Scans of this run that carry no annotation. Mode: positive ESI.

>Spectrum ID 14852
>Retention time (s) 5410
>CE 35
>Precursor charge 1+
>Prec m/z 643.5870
Mass	abundance
191.0887	196
213.1256	132
223.0133	150
241.1711	159
267.1077	440
321.2579	520
329.3343	382
337.3708	168
339.3303	160
376.1439	168
379.3726	304
394.2910	999
403.7751	150
429.3369	263
436.4027	150
442.9453	177
457.1855	237
459.3923	156
463.2997	157
485.3051	175
490.4253	614
497.4180	212
537.2213	133
538.1411	213
561.4659	404
564.0351	186
581.0120	124
583.3267	456
599.1539	346
600.0145	186
608.1271	185
609.3743	323
610.9212	309
613.0335	159
623.0562	280
625.1381	763

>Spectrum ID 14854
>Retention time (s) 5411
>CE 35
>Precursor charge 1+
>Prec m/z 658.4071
Mass	abundance
517.3655	999
640.4420	596

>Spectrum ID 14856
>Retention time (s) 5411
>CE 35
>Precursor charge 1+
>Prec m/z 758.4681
Mass	abundance
338.3292	268
461.3943	195
462.2759	999
467.5535	270
479.2090	296
492.8109	160
494.3175	160
503.3588	172
511.1120	188
512.4296	173
519.2524	687
529.0096	245
530.3349	342
544.4827	367
548.0414	453
550.3950	198
559.1183	179
561.4357	251
562.3305	234
573.5809	166
575.2778	615
587.4121	188
605.2191	206
606.6533	240
617.2897	183
653.5764	471
669.1968	317
673.1926	273
674.0598	348
685.1070	178
706.1400	397
713.2686	197
717.6591	237
731.7581	235
740.4548	449
741.4969	452

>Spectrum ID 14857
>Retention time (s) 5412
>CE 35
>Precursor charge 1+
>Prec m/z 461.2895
Mass	abundance
147.1045	228
160.8147	98
191.2176	65
193.1393	179
207.1309	220
209.0515	110
225.2673	159
231.1314	54
242.9493	160
279.1547	347
283.1753	106
296.9866	421
307.2270	72
313.2730	93
322.2703	107
329.1154	115
331.0771	57
351.3338	131
359.4391	134
361.2845	72
367.2253	67
369.2014	277
373.1785	121
387.3425	74
402.0141	92
403.3083	55
407.4716	64
413.3681	91
415.0751	124
415.7761	121
417.2030	82
419.0281	65
425.4578	208
443.4388	999
444.3112	98
445.6754	217

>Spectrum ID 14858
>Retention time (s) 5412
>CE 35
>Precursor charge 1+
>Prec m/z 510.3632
Mass	abundance
177.1537	54
226.9557	108
235.1840	78
253.2704	65
256.2150	148
264.1347	113
265.2286	66
269.0949	85
271.0743	122
281.0852	418
287.2653	418
293.1121	84
304.8825	55
312.7056	199
321.3577	78
332.6968	125
336.7671	107
347.2800	84
351.2068	387
352.9316	72
355.3228	126
363.2726	72
393.2557	163
395.2339	74
401.3188	78
409.3668	257
413.2714	138
423.4559	207
440.9114	120
451.3904	591
453.5258	167
457.4427	94
467.2808	88
493.4263	999
496.4910	71
497.2543	60

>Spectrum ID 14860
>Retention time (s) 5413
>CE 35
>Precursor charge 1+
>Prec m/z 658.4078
Mass	abundance
517.3077	999
640.4114	696

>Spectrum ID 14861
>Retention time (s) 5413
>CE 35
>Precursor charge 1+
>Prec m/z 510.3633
Mass	abundance
175.2200	630
178.8195	168
205.0196	292
231.0117	220
235.0858	150
267.3186	247
279.2210	302
281.2351	235
307.1387	618
309.2748	167
311.2595	211
313.3068	175
322.3346	157
341.1151	455
349.1198	325
353.3233	389
361.0435	165
371.3655	490
372.2529	368
379.1884	167
381.3327	306
393.0295	167
407.2351	294
409.6846	236
421.0161	219
435.2143	165
437.1006	475
451.1274	270
453.3513	571
457.0375	383
459.4849	192
465.8245	456
477.0690	378
493.0297	999
493.7541	399
496.1301	159

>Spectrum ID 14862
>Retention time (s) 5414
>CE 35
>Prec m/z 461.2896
Mass	abundance
137.0840	412
147.1648	244
181.1195	186
191.1576	144
193.0477	632
206.9774	456
209.2181	170
210.9941	131
255.1684	216
261.2686	336
270.8176	184
279.2793	769
297.1879	660
310.3230	165
327.2285	239
329.3660	203
339.7734	172
340.9738	126
345.1573	376
349.2723	160
351.6530	128
369.2562	264
373.2276	532
376.8091	213
377.4337	138
397.1846	133
398.9965	167
401.4771	310
403.2198	440
415.2001	139
417.4463	213
426.2816	143
433.1673	296
434.1994	128
442.8518	548
443.4833	999

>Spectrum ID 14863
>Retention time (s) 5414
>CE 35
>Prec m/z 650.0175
Mass	abundance
255.2182	209
271.0473	312
283.2003	329
313.2573	204
331.3906	225
360.7900	232
371.2170	387
391.2629	320
404.2111	202
408.3315	188
437.2443	321
447.1791	241
459.3018	202
469.3627	195
491.2770	713
513.3726	179
517.4551	184
518.7343	255
519.4804	323
534.4171	564
541.5108	243
545.2477	224
552.3113	189
560.2963	232
571.4097	176
574.3333	768
576.3305	235
589.1303	384
590.4915	237
591.3715	355
592.1995	194
593.2416	324
602.6982	226
613.5860	612
631.4296	999
632.4839	358

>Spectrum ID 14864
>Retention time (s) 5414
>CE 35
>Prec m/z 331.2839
Mass	abundance
253.0018	64
313.3105	999

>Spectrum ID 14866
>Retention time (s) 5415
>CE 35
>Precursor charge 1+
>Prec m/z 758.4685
Mass	abundance
255.1562	84
281.1313	61
341.1888	65
369.3643	76
373.1691	55
405.2051	86
435.1806	59
455.3435	87
461.2911	999
477.0883	96
479.3640	199
503.0795	177
511.3479	252
515.6945	122
519.4543	120
525.2746	75
529.2169	365
543.4132	639
561.2725	515
568.6192	55
569.5172	89
604.7418	117
605.4818	215
607.7387	61
627.9020	60
637.4218	53
655.8703	86
658.6718	62
695.4423	135
696.5214	62
705.3398	165
712.7986	102
714.9346	66
721.8845	84
722.8691	88
726.8659	114

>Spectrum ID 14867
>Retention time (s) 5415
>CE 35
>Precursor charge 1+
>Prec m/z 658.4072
Mass	abundance
517.4113	999
639.8001	57
640.4428	827

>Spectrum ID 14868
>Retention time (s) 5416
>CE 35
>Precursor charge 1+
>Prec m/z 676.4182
Mass	abundance
201.1959	575
239.2634	411
251.0017	267
267.0991	241
278.1313	349
310.2377	312
321.0418	350
337.1569	369
339.2500	170
349.1389	561
352.0648	312
381.2543	368
402.2556	224
420.0110	200
425.2007	634
444.7543	279
469.0623	268
495.8118	335
500.7837	184
503.3945	366
518.0994	320
531.6450	612
535.7217	279
551.0438	321
570.5516	268
579.2380	225
591.2726	423
608.6097	336
616.5475	650
617.7684	378
630.6162	364
631.7277	364
632.6324	425
639.7592	617
658.2662	999
659.9602	492

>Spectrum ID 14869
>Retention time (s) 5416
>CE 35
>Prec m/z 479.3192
Mass	abundance
155.0517	46
187.9848	59
218.8730	58
247.3104	41
299.3140	91
307.3118	126
311.2489	61
315.9017	83
321.2623	105
324.2214	48
365.2416	53
373.4067	46
375.2088	136
391.3002	135
405.3383	86
410.9930	61
419.3734	93
421.1216	167
433.2198	47
443.9308	56
449.3012	121
459.2464	45
461.4824	999
462.3478	313

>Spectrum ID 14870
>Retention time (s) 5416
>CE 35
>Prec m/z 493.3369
Mass	abundance
185.2213	99
188.2126	157
195.2130	127
206.8550	138
209.0072	118
268.8976	388
271.0629	165
277.1873	232
280.1285	265
298.3521	111
323.2958	140
327.2637	464
338.2318	196
345.1101	129
365.1922	152
379.4009	149
391.0315	94
402.9797	148
405.2502	226
415.3672	174
419.4775	129
421.3266	112
422.4148	112
423.4128	226
433.1279	275
435.1642	328
436.4290	389
441.1339	151
447.1986	140
449.2575	228
451.7523	183
457.7492	154
461.0758	188
474.4528	100
475.4257	999
476.2280	170

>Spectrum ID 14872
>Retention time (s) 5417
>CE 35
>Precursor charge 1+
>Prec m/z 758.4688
Mass	abundance
215.0237	72
287.3375	52
289.1567	53
297.1904	75
307.2523	159
351.2479	67
369.4315	47
396.3856	52
415.3651	100
432.1286	61
435.5007	64
437.6505	61
461.4173	999
474.2826	60
479.3992	126
482.3228	111
503.0077	164
511.3472	96
519.2219	66
525.0071	53
529.3712	613
543.4147	123
547.3409	172
548.6078	85
561.5466	228
576.1741	123
601.7314	50
605.5080	296
613.6631	58
672.3166	78
698.4590	112
701.4220	50
705.2375	207
712.9512	46
716.9099	86
739.7411	218

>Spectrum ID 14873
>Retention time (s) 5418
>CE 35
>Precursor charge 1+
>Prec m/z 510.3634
Mass	abundance
175.2178	123
219.1118	167
238.9617	98
255.2178	229
260.0187	71
260.8356	98
325.0986	125
332.9207	214
336.0531	88
342.1078	140
347.2896	390
381.4688	291
383.0573	234
420.2744	149
422.5110	107
423.4966	528
437.4141	503
439.0219	247
451.2286	327
453.2892	243
458.2220	259
461.1807	143
465.5316	157
467.2639	357
469.4083	179
475.3153	125
492.3638	80
493.3483	999
494.5465	98
503.5948	195

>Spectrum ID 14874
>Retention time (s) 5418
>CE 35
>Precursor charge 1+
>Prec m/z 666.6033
Mass	abundance
208.1461	59
222.9707	80
270.9939	74
286.9627	372
310.0461	105
326.6864	117
335.3228	110
348.2591	85
353.0194	75
363.1841	189
369.3264	85
377.4317	84
383.2981	64
398.4369	75
407.3648	117
459.4197	222
506.5052	207
518.2374	91
532.6258	69
536.5443	174
546.6087	105
549.3069	168
568.6470	180
572.6835	237
578.1578	80
579.3848	133
603.4434	80
606.4940	296
610.2060	96
620.3738	78
621.0621	85
625.0723	64
630.2994	151
635.0339	238
648.4736	999
649.2921	262

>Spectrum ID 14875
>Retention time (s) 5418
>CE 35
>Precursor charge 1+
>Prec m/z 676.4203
Mass	abundance
271.1956	63
288.9645	103
309.3724	47
347.3442	47
379.2584	43
396.9672	145
404.4285	66
407.7054	103
420.2352	91
429.2789	79
439.1985	47
440.1468	149
462.4737	50
491.2135	157
493.6791	47
513.4293	145
533.4151	71
536.1311	59
544.4199	209
546.5341	86
566.4141	91
571.6428	111
574.5455	266
583.0624	72
591.1564	64
597.5090	197
599.3611	178
614.5804	63
632.3417	87
640.5720	277
641.3408	167
644.4651	51
645.9399	63
658.3244	999
659.1617	81

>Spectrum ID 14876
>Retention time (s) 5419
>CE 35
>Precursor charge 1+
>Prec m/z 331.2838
Mass	abundance
271.1741	42
312.3333	355
313.2553	999

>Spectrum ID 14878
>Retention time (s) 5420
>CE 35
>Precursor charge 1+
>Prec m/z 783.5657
Mass	abundance
293.1297	186
295.3374	189
313.1302	299
318.8926	168
327.3957	803
330.2724	445
359.1464	360
381.0092	166
391.4567	306
415.1687	449
435.3082	216
437.3376	290
445.3398	211
449.1049	233
458.0132	223
463.0834	191
475.2117	224
493.1800	619
503.3807	849
508.9752	216
521.3804	407
535.4052	999
539.2178	255
541.4339	158
556.4102	213
561.5253	661
586.5947	233
601.2518	168
607.1640	446
611.2926	661
621.2896	709
677.0263	369
679.5660	182
723.6251	359
737.4134	415
765.2779	681

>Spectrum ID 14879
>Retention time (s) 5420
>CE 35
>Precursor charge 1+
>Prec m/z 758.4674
Mass	abundance
281.0803	116
283.3009	87
288.2170	66
295.3047	57
325.1491	136
341.1405	105
382.4527	150
407.3537	53
414.4962	53
419.4518	57
428.2185	87
437.4674	54
441.3408	110
443.4010	151
461.3334	999
468.3884	67
469.3644	66
503.0584	50
511.6162	96
519.3671	103
529.5130	364
543.3016	301
547.0920	127
547.7094	83
560.6937	164
561.3697	123
576.1439	154
605.1625	174
619.6605	71
626.3291	68
642.9151	66
684.1149	50
709.2255	46
722.1219	82
739.9243	55
740.5739	181

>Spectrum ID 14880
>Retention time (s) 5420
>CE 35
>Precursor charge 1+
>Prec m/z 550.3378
Mass	abundance
163.7974	122
187.1643	128
202.0040	161
215.1686	352
222.1368	138
237.0860	172
255.7784	214
259.2128	159
274.0563	153
281.0389	346
286.8451	151
294.1990	140
297.1855	315
299.2468	150
302.9139	108
349.1118	124
370.9512	221
392.3265	327
396.9799	113
420.3980	187
445.4030	140
462.2088	134
475.4557	156
481.2713	671
489.2918	151
490.1591	179
492.3644	603
505.3892	181
507.3901	158
514.1226	113
514.9733	380
518.2673	144
531.5142	789
532.4200	999
533.5225	112
534.3122	135

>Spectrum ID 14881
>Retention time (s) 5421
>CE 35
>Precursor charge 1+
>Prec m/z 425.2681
Mass	abundance
178.9326	66
190.9129	99
209.0543	43
221.0163	74
236.9854	87
239.2197	96
255.2727	67
267.0196	98
297.3106	56
310.7375	118
321.1641	46
323.2923	110
327.0560	46
337.2409	55
351.1924	199
363.3194	41
365.1220	223
377.2859	57
379.2940	386
380.9053	176
383.4112	73
389.3527	131
393.3974	64
395.3332	41
406.4046	124
407.2701	999
408.3155	131
416.2274	52

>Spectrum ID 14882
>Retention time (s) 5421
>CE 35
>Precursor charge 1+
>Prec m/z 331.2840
Mass	abundance
101.9845	427
105.9326	410
127.0134	181
150.9761	245
157.1441	135
165.1526	160
169.0731	174
172.0885	264
178.8031	160
183.9431	198
185.0763	146
189.1164	159
203.2078	133
211.1277	203
218.1464	176
223.1898	250
225.2383	269
229.2047	689
251.2570	129
252.9712	999
255.1133	713
259.3173	128
268.2006	217
270.9163	526
272.1227	165
284.2222	186
285.3555	155
294.3520	180
295.0999	458
296.1512	554
300.2220	133
301.2184	201
303.1577	457
314.1841	144
316.2336	845
317.1701	293

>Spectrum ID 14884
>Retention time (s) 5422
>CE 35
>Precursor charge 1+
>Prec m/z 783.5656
Mass	abundance
265.3015	145
277.3375	88
281.0128	113
349.3103	249
365.0941	131
382.1740	211
397.0161	195
404.9442	201
452.7720	180
455.4380	118
461.3520	88
503.3240	583
509.4855	99
510.8190	100
521.5701	334
532.3090	90
568.2927	164
569.2974	100
573.6245	148
615.5410	111
621.2863	100
621.8967	125
631.4219	163
633.1437	101
649.2322	121
661.1290	99
695.1780	238
701.4962	94
709.5876	180
711.4070	102
723.2678	121
737.2346	187
747.0057	274
749.3802	148
751.2980	194
765.3400	999

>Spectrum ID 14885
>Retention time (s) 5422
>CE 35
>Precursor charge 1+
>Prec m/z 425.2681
Mass	abundance
142.9834	43
188.9814	46
221.1728	41
225.0976	99
233.2131	59
252.9988	51
265.3295	87
267.3325	154
281.1630	157
289.1643	73
295.0851	120
305.1280	48
323.3481	65
327.2480	50
347.8447	80
351.1132	94
365.2087	340
366.3102	84
367.2249	161
379.1303	173
389.3507	169
396.8965	59
406.3312	94
407.2872	999
408.3297	112
409.2121	48
422.4160	55

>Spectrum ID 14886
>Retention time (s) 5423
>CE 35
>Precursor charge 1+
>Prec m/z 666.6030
Mass	abundance
197.1792	441
287.0611	503
311.1726	122
327.1683	225
339.1602	215
359.0327	129
390.3079	156
400.1792	187
407.4644	294
420.1732	121
431.3813	134
438.5046	156
463.9265	128
472.5083	320
500.1582	144
504.3948	257
523.4333	213
535.3171	153
536.1642	252
568.8761	180
574.4550	173
578.4235	287
582.7386	189
585.1462	153
590.8212	137
603.4095	120
608.1707	493
613.3919	185
620.0767	201
623.5219	301
635.2656	241
636.3760	278
648.0312	999
648.7444	646
649.4310	628
656.2426	130

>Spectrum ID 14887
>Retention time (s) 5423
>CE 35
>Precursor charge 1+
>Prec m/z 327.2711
Mass	abundance
136.9007	67
168.8021	48
174.9837	64
197.0325	48
209.1651	53
250.9082	141
252.9461	236
254.9303	106
283.1902	85
287.8430	51
297.2989	100
311.2573	999

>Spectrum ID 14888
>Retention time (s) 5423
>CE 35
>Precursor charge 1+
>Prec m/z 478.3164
Mass	abundance
253.2491	61
265.1671	74
280.1720	84
298.2444	40
299.2598	72
307.2471	97
317.2161	66
335.2399	67
347.9317	42
373.3125	99
377.2844	46
379.3267	142
403.4858	50
406.8823	64
419.2143	170
421.2229	65
422.5095	65
423.4401	51
425.5230	114
438.2631	46
441.4035	42
444.1499	69
449.4492	105
460.1614	40
461.2827	999
462.0558	512

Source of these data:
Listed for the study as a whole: Petroselinum crispum, blank sample
Instrument: LTQ-FT (Thermo Fisher Scientific)
Sample: treatment: greenhouse grown, 34S labeled; organism: Petroselinum crispum; cultivar: Paramount
Project: LC-MS analysis of parsley
Repository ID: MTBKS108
